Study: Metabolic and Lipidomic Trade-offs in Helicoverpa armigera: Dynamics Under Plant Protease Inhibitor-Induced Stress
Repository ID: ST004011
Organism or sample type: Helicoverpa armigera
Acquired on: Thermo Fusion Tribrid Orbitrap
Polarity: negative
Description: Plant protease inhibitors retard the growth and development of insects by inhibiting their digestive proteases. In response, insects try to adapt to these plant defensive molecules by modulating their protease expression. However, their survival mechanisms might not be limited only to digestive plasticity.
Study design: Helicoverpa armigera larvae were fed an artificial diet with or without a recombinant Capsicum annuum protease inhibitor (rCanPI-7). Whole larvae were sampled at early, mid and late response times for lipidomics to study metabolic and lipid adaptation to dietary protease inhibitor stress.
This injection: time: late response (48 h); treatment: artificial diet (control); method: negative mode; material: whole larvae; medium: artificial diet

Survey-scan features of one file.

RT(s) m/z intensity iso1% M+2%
93 376.2626 2.5e4 - -
93 516.2350 2.2e4 - -
93 454.1305 1.5e4 - -
93 576.2953 1.5e4 - -
93 468.8971 1.5e4 - -
93 452.9230 1.5e4 - -
93 394.8917 1.4e4 - -
93 584.2227 1.4e4 - -
93 242.9436 1.4e4 - -
93 413.2548 1.3e4 - -
93 637.2612 1.3e4 - -
93 536.8847 1.2e4 - -
93 446.9067 1.2e4 - -
93 537.3284 1.2e4 - -
93 525.3349 1.1e4 - -
93 462.8796 1.0e4 - -
93 562.2405 9.5e3 - -
93 520.9105 9.2e3 - -
95 461.3124 7.5e4 - -
95 275.1689 4.7e4 19 -
95 639.4488 4.2e4 39 -
95 256.1920 4.0e4 - -
95 619.2898 3.3e4 30 -
95 481.3174 2.8e4 - -
95 384.9355 2.7e4 - -
95 525.3448 2.0e4 - -
95 517.3028 1.5e4 - -
95 391.2703 1.0e4 - -
95 657.4598 1.0e4 - -
97 427.3179 5.5e4 25 -
97 799.2526 3.8e4 32 -
97 679.2512 3.4e4 - -
97 595.3168 3.3e4 - -
97 747.2386 2.6e4 - -
97 867.2400 2.2e4 - -
97 323.1687 2.1e4 - -
97 557.2738 2.0e4 - -
97 626.4156 1.9e4 - -
97 653.2488 1.9e4 - -
97 815.2272 1.8e4 - -
